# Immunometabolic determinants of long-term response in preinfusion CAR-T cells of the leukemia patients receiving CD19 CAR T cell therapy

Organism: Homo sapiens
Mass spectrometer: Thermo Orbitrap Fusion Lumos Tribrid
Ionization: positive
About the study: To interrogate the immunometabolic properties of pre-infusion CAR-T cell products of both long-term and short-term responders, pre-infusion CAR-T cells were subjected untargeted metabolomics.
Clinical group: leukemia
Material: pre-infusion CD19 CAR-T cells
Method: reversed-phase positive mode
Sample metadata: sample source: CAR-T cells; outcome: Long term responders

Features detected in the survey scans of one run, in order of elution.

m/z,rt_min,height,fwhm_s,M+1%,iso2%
131.052,0.50,4.3e5,5,-,-
610.184,0.50,2.3e5,45,-,-
135.945,0.52,7.1e5,6,-,-
268.978,0.53,7.1e5,50,-,-
159.065,0.53,2.5e5,45,-,-
130.008,0.54,7.0e5,24,-,-
115.087,0.54,6.7e5,32,-,-
447.118,0.54,4.7e5,50,32,-
520.139,0.54,3.8e5,50,-,-
187.108,0.54,3.3e5,47,-,-
144.085,0.54,1.9e5,46,-,-
124.039,0.55,8.7e5,5,-,-
111.055,0.55,5.8e5,37,-,-
151.024,0.55,1.9e5,49,-,-
157.097,0.56,6.1e5,50,-,-
269.248,0.56,4.7e5,49,-,-
127.039,0.57,8.7e5,4,-,-
126.055,0.57,7.2e5,28,-,-
125.036,0.57,6.9e5,3,-,-
155.082,0.57,6.3e5,46,-,-
132.065,0.57,5.3e5,48,-,-
170.081,0.57,5.1e5,47,-,-
131.052,0.57,3.8e5,2,-,-
201.123,0.57,2.9e5,47,-,-
143.034,0.57,2.7e5,41,-,-
169.097,0.57,2.1e5,46,-,-
167.081,0.57,1.9e5,47,-,-
173.128,0.58,6.4e5,47,-,-
145.134,0.58,3.5e5,46,-,-
161.092,0.58,1.9e5,42,-,-
139.982,0.59,1.2e6,6,-,-
138.066,0.59,2.2e5,8,-,-
113.964,0.61,1.5e6,7,-,-
116.966,0.61,5.4e5,42,-,-
135.945,0.62,8.2e5,18,-,-
163.940,0.62,5.4e5,43,-,-
171.149,0.62,2.3e5,49,-,-
132.121,0.62,2.0e5,42,-,-
113.107,0.63,9.0e5,14,-,-
114.055,0.63,7.3e5,16,-,-
173.092,0.64,4.2e5,48,-,-
286.989,0.65,2.0e5,40,-,-
139.982,0.66,1.0e6,5,-,-
241.198,0.66,8.2e5,48,-,-
125.036,0.66,6.9e5,8,-,-
126.055,0.66,6.2e5,4,-,-
269.978,0.66,2.0e5,47,-,-
375.096,0.67,7.0e5,50,-,-
118.943,0.67,6.3e5,19,-,-
227.219,0.67,3.4e5,33,-,-
226.043,0.67,2.4e5,15,-,-
224.063,0.68,1.3e6,43,-,-
128.951,0.69,4.1e5,10,-,-
118.086,0.70,1.6e6,10,-,-
127.039,0.70,8.5e5,8,-,-
124.039,0.70,8.3e5,13,-,-
536.165,0.71,4.6e5,47,-,-
131.052,0.71,3.7e5,15,-,-
138.066,0.71,2.2e5,9,-,-
141.066,0.72,1.1e6,18,-,-
137.132,0.72,1.0e6,15,-,-
115.087,0.72,5.6e5,17,-,-
329.005,0.72,5.3e5,50,-,-
139.982,0.73,9.8e5,8,-,-
225.061,0.73,9.8e5,43,-,-
145.050,0.73,7.1e5,47,-,-
109.101,0.73,4.7e5,9,-,-
371.129,0.73,4.4e5,50,-,-
371.124,0.73,3.4e5,40,-,-
113.964,0.74,1.2e6,9,-,-
129.066,0.74,6.8e5,9,-,-
125.986,0.75,1.5e6,2,-,-
146.165,0.75,3.8e5,8,-,-
142.035,0.76,9.7e5,2,-,-
137.071,0.76,2.0e5,7,-,-
149.953,0.77,3.6e5,7,-,-
288.956,0.77,2.5e5,6,-,-
249.926,0.77,2.0e5,7,-,-
260.958,0.77,1.8e5,6,-,-
153.033,0.78,1.3e6,6,-,-
178.285,0.78,4.8e5,4,-,-
234.961,0.78,3.5e5,6,-,-
161.029,0.78,2.6e5,5,-,-
382.928,0.78,2.1e5,5,-,-
106.004,0.79,1.2e6,4,8,-
159.014,0.79,2.8e5,5,-,-
144.033,0.79,2.2e5,6,-,-
152.036,0.80,1.0e6,6,13,-
245.230,0.80,7.8e5,33,-,-
125.036,0.80,6.8e5,9,-,-
147.025,0.80,5.5e5,6,-,-
170.030,0.80,4.7e5,6,-,-
148.976,0.80,3.4e5,7,-,-
102.022,0.80,2.5e5,6,-,-
118.035,0.80,2.4e5,6,-,-
155.030,0.80,2.4e5,5,-,-
232.923,0.80,2.2e5,6,-,-
184.046,0.80,2.0e5,5,-,-
102.970,0.81,1.5e6,6,-,-
242.000,0.81,1.4e6,6,25,36
216.951,0.81,1.3e6,6,12,14
143.997,0.81,1.3e6,6,-,-
106.004,0.81,1.3e6,5,8,-
142.035,0.81,1.2e6,5,-,-
201.974,0.81,8.0e5,5,-,-
202.971,0.81,7.5e5,5,-,-
132.014,0.81,6.5e5,6,-,-
169.046,0.81,5.0e5,9,-,-
229.002,0.81,4.3e5,37,-,-
115.011,0.81,3.8e5,6,-,-
148.027,0.81,3.7e5,6,-,-
123.040,0.81,3.4e5,6,-,-
114.004,0.81,3.3e5,6,-,-
261.005,0.81,2.6e5,5,-,-
147.014,0.82,8.2e5,6,17,17
114.988,0.82,6.6e5,6,-,-
124.024,0.82,5.0e5,6,-,-
119.019,0.82,4.8e5,6,-,-
123.014,0.82,3.4e5,5,-,-
239.967,0.82,3.0e5,6,-,-
242.947,0.82,2.9e5,7,-,-
147.031,0.82,2.7e5,6,-,-
192.985,0.82,2.6e5,5,-,-
158.030,0.82,2.2e5,5,-,-
208.955,0.82,1.9e5,5,-,-
255.939,0.82,1.8e5,6,-,-
100.024,0.83,1.2e6,6,13,-
223.989,0.83,1.1e6,6,23,27
158.003,0.83,1.0e6,5,-,-
130.008,0.83,6.4e5,5,-,-
286.959,0.83,5.3e5,6,-,-
184.970,0.83,3.9e5,7,-,-
106.992,0.83,2.5e5,4,-,-
287.960,0.83,2.4e5,5,-,-
134.987,0.83,2.4e5,4,-,-
187.082,0.83,1.9e5,5,-,-
182.902,0.84,5.7e5,4,-,-
147.113,0.84,4.4e5,4,-,-
120.981,0.84,3.3e5,7,-,-
174.025,0.84,2.7e5,6,-,-
167.013,0.84,2.4e5,6,-,-
130.086,0.85,3.0e5,4,-,-
270.956,0.85,2.2e5,6,-,-
151.950,0.85,2.1e5,7,-,-
318.938,0.85,1.3e6,2,-,-
386.925,0.85,1.2e6,2,-,-
454.912,0.85,1.2e6,2,-,-
590.887,0.85,1.0e6,2,-,-
522.900,0.85,9.9e5,2,-,-
268.961,0.85,6.9e5,3,-,-
246.945,0.85,4.0e5,2,-,-
424.897,0.86,1.6e6,3,-,-
220.935,0.86,1.3e6,3,-,-
140.068,0.86,1.2e6,6,-,-
492.884,0.86,1.2e6,3,-,-
657.873,0.86,1.2e6,3,-,-
696.846,0.86,1.2e6,3,-,-
764.833,0.86,1.1e6,3,-,-
560.871,0.86,1.0e6,3,-,-
356.909,0.86,1.0e6,3,-,-
900.808,0.86,9.9e5,3,-,-
658.874,0.86,9.1e5,2,-,-
998.810,0.86,7.1e5,3,-,-
750.855,0.86,6.0e5,3,-,-
725.860,0.87,1.5e6,3,62,-
1020.806,0.87,1.5e6,5,-,-
691.866,0.87,1.4e6,3,-,-
793.848,0.87,1.3e6,2,68,-
178.283,0.87,1.2e6,3,-,-
827.841,0.87,1.2e6,2,-,-
861.834,0.87,1.2e6,2,76,-
628.859,0.87,1.2e6,3,-,-
832.821,0.87,1.1e6,3,-,-
623.879,0.87,1.0e6,2,-,-
1031.801,0.87,1.0e6,3,-,-
895.828,0.87,9.8e5,3,-,-
631.867,0.87,9.0e5,2,-,-
767.842,0.87,8.8e5,2,-,-
835.829,0.87,8.5e5,2,-,-
903.816,0.87,6.6e5,3,-,-
759.854,0.88,1.7e6,3,-,-
963.815,0.88,1.1e6,2,-,-
733.848,0.88,9.9e5,3,-,-
801.835,0.88,9.7e5,2,-,-
699.854,0.88,8.8e5,3,-,-
869.823,0.88,8.8e5,3,-,-
937.810,0.88,8.6e5,2,-,-
665.861,0.88,6.7e5,3,-,-
930.323,0.88,5.5e5,2,158,-
972.805,0.88,5.5e5,2,-,-
440.870,0.88,4.5e5,3,-,-
235.131,0.88,4.0e5,3,-,-
929.822,0.89,1.6e6,3,-,-
1201.771,0.89,9.4e5,3,-,-
1063.793,0.89,7.7e5,3,-,-
1235.762,0.89,6.4e5,2,-,-
1450.722,0.90,1.5e6,3,-,-
1161.768,0.90,1.5e6,2,-,-
1133.784,0.90,1.4e6,3,-,-
1092.767,0.90,1.3e6,2,-,-
1360.073,0.90,1.1e6,3,-,-
655.871,0.90,1.1e6,3,-,-
1003.135,0.90,1.1e6,2,-,-
995.807,0.90,1.0e6,3,-,-
541.121,0.90,9.9e5,7,-,-
893.826,0.90,8.8e5,2,-,-
1179.109,0.90,8.6e5,2,-,-
396.081,0.90,8.6e5,6,-,-
1292.084,0.90,8.0e5,2,-,-
859.832,0.90,7.7e5,3,-,-
1410.724,0.90,7.7e5,2,-,-
1097.788,0.90,5.4e5,3,-,-
997.809,0.91,1.7e6,3,-,-
1020.473,0.91,1.6e6,2,-,-
1201.437,0.91,1.6e6,2,-,-
1206.761,0.91,1.5e6,2,55,-
952.150,0.91,1.5e6,2,-,-
643.365,0.91,1.5e6,3,74,-
1252.087,0.91,1.5e6,2,-,-
1224.099,0.91,1.5e6,2,-,-
1119.276,0.91,1.5e6,2,-,-
1320.073,0.91,1.5e6,2,-,-
1088.459,0.91,1.4e6,2,-,-
1342.736,0.91,1.4e6,2,-,-
1043.134,0.91,1.4e6,2,-,-
1153.270,0.91,1.4e6,3,79,-
1297.410,0.91,1.3e6,2,-,-
1187.263,0.91,1.3e6,2,-,-
1269.424,0.91,1.3e6,2,-,-
472.902,0.91,1.3e6,4,-,-
100.758,0.91,1.2e6,2,-,-
1166.759,0.91,1.2e6,2,-,-
1053.450,0.91,1.2e6,2,-,-
1121.436,0.91,1.1e6,2,-,-
1048.460,0.91,1.1e6,2,-,-
757.852,0.91,1.1e6,3,-,-
1297.741,0.91,1.1e6,2,-,-
532.895,0.91,1.1e6,3,-,-
1094.117,0.91,1.1e6,2,-,-
825.839,0.91,1.0e6,3,-,-
1212.085,0.91,1.0e6,2,-,-
1139.110,0.91,9.9e5,2,-,-
1289.246,0.91,9.9e5,2,-,-
167.068,0.91,9.7e5,8,-,-
1088.792,0.91,9.5e5,4,-,-
1275.083,0.91,9.4e5,2,-,-
1156.448,0.91,8.6e5,2,-,-
1252.420,0.91,7.8e5,2,-,-
108.312,0.91,7.6e5,2,-,-
153.027,0.91,7.3e5,3,-,-
1492.706,0.91,7.3e5,3,-,-
185.115,0.91,6.6e5,4,-,-
1224.765,0.91,6.1e5,3,-,-
1194.749,0.92,1.6e6,3,-,-
567.391,0.92,1.4e6,3,-,-
462.862,0.92,1.3e6,3,-,-
258.899,0.92,1.1e6,3,-,-
448.887,0.92,1.1e6,4,-,-
154.047,0.92,9.8e5,6,-,-
193.084,0.92,7.8e5,5,-,-
178.286,0.93,1.3e6,7,-,-
181.084,0.93,1.0e6,8,-,-
598.840,0.94,1.3e6,2,-,-
666.828,0.94,1.3e6,2,-,-
185.042,0.94,1.2e6,6,-,-
221.151,0.94,1.2e6,7,-,-
202.089,0.94,1.1e6,5,-,-
802.801,0.94,1.1e6,3,-,-
468.103,0.94,8.9e5,6,-,-
348.990,0.94,8.2e5,6,-,-
179.068,0.95,8.5e5,6,-,-
201.964,0.96,1.0e6,2,-,-
518.946,0.97,1.6e6,2,-,-
343.025,0.97,1.5e6,2,-,-
148.004,0.97,1.5e6,3,-,-
364.829,0.97,1.3e6,3,-,-
716.800,0.97,1.2e6,3,-,-
158.922,0.97,9.2e5,4,-,-
344.844,0.98,1.1e6,3,-,-
402.803,0.98,1.0e6,3,-,-
120.966,0.98,7.0e5,6,-,-
131.118,0.99,1.5e6,2,-,-
462.806,0.99,9.2e5,3,-,-
322.863,0.99,5.7e5,2,-,-
126.022,1.00,1.5e6,3,-,-
524.806,1.00,8.9e5,2,-,-
278.881,1.00,8.2e5,3,-,-
127.039,1.00,7.5e5,2,-,-
520.765,1.00,6.5e5,3,-,-
289.945,1.00,6.3e5,3,-,-
244.896,1.00,4.9e5,3,-,-
502.825,1.01,1.6e6,3,-,-
622.783,1.01,1.4e6,2,-,-
742.742,1.01,7.5e5,2,-,-
132.065,1.01,6.6e5,33,-,-
311.983,1.01,6.4e5,2,-,-
398.840,1.01,6.4e5,3,-,-
143.988,1.01,6.4e5,3,-,-
209.073,1.01,5.0e5,4,-,-
214.006,1.01,4.1e5,3,-,-
240.925,1.01,4.1e5,3,-,-
480.843,1.01,3.8e5,3,-,-
518.798,1.01,3.7e5,2,-,-
882.917,1.01,1.1e6,2,-,-
113.034,1.01,8.7e5,5,-,-
581.000,1.01,7.3e5,5,-,-
280.092,1.01,7.3e5,3,-,-
115.039,1.01,7.2e5,4,-,-
600.802,1.01,6.1e5,2,-,-
664.982,1.01,5.3e5,2,-,-
221.042,1.01,5.1e5,3,-,-
519.000,1.01,3.7e5,5,-,-
444.986,1.01,3.5e5,2,-,-
1002.876,1.01,3.4e5,2,-,-
196.961,1.01,3.3e5,5,-,-
520.997,1.01,3.2e5,4,-,-
784.940,1.01,3.2e5,3,-,-
582.998,1.01,3.1e5,3,-,-
477.015,1.01,2.7e5,5,-,-
152.032,1.01,2.6e5,4,-,-
120.066,1.01,2.2e5,3,-,-
253.008,1.01,2.1e5,6,-,-
762.959,1.02,1.7e6,6,17,-
621.018,1.02,1.2e6,5,-,-
325.027,1.02,9.9e5,3,-,-
539.015,1.02,9.3e5,5,-,-
860.935,1.02,5.7e5,3,-,-
740.977,1.02,4.0e5,3,-,-
1121.068,1.02,2.9e5,3,-,-
528.097,1.02,2.8e5,2,-,-
838.954,1.02,2.7e5,4,-,-
641.181,1.02,2.6e5,3,-,-
1143.050,1.02,2.5e5,4,-,-
958.913,1.02,2.0e5,5,-,-
183.086,1.03,1.6e6,4,-,-
129.055,1.03,7.7e5,5,-,-
147.065,1.03,7.3e5,5,-,-
1023.092,1.03,7.0e5,3,-,-
143.034,1.03,5.7e5,10,-,-
658.974,1.03,5.1e5,5,-,-
145.068,1.03,4.4e5,31,-,-
500.138,1.03,3.9e5,2,-,-
117.066,1.03,3.5e5,3,-,-
799.149,1.03,2.6e5,3,-,-
718.994,1.03,2.4e5,5,-,-
117.055,1.03,2.4e5,177,-,-
164.057,1.03,2.3e5,17,-,-
125.023,1.04,1.4e6,3,-,-
183.053,1.04,1.3e6,4,-,-
127.039,1.04,9.4e5,7,-,-
881.151,1.04,8.9e5,3,-,-
199.169,1.04,8.3e5,183,-,-
619.199,1.04,6.6e5,3,-,-
111.044,1.04,4.9e5,13,-,-
517.032,1.04,4.8e5,5,-,-
214.092,1.04,4.3e5,3,-,-
176.139,1.04,4.1e5,3,-,-
979.129,1.04,3.4e5,2,30,-
1001.109,1.04,3.2e5,3,-,-
510.007,1.04,3.2e5,3,-,-
777.166,1.04,3.1e5,2,-,-
157.122,1.04,2.9e5,28,-,-
115.075,1.04,2.8e5,29,-,-
219.048,1.04,2.8e5,5,-,-
305.085,1.04,2.6e5,6,-,-
102.055,1.04,2.4e5,6,-,-
185.190,1.04,2.2e5,9,-,-
413.037,1.04,1.8e5,8,-,-
197.066,1.05,1.2e6,4,-,-
404.176,1.05,8.6e5,4,-,-
114.055,1.05,7.0e5,25,-,-
346.041,1.05,5.7e5,3,-,-
341.108,1.05,5.6e5,5,-,-
139.050,1.05,5.1e5,12,-,-
113.060,1.05,4.2e5,180,-,-
153.091,1.05,3.9e5,179,-,-
197.154,1.05,3.2e5,101,-,-
155.107,1.05,3.0e5,141,-,-
137.071,1.05,2.8e5,89,-,-
159.076,1.05,2.8e5,39,-,-
166.053,1.05,2.7e5,2,-,-
158.081,1.05,2.6e5,19,-,-
114.066,1.05,2.6e5,6,-,-
265.112,1.05,2.5e5,4,-,-
161.044,1.05,2.0e5,4,-,-
137.079,1.05,1.9e5,13,-,-
447.068,1.06,1.1e6,3,-,-
324.059,1.06,7.5e5,3,-,-
127.075,1.06,3.5e5,6,-,-
125.060,1.06,3.4e5,179,-,-
112.050,1.06,3.1e5,7,-,-
151.075,1.06,2.7e5,132,-,-
368.023,1.06,2.3e5,2,-,-
511.014,1.06,2.2e5,5,-,-
167.143,1.06,2.0e5,17,-,-
495.042,1.06,1.9e5,3,-,-
126.055,1.07,7.6e5,11,-,-
363.090,1.08,1.5e6,5,12,-
137.132,1.08,1.0e6,7,-,-
167.048,1.08,7.7e5,3,-,-
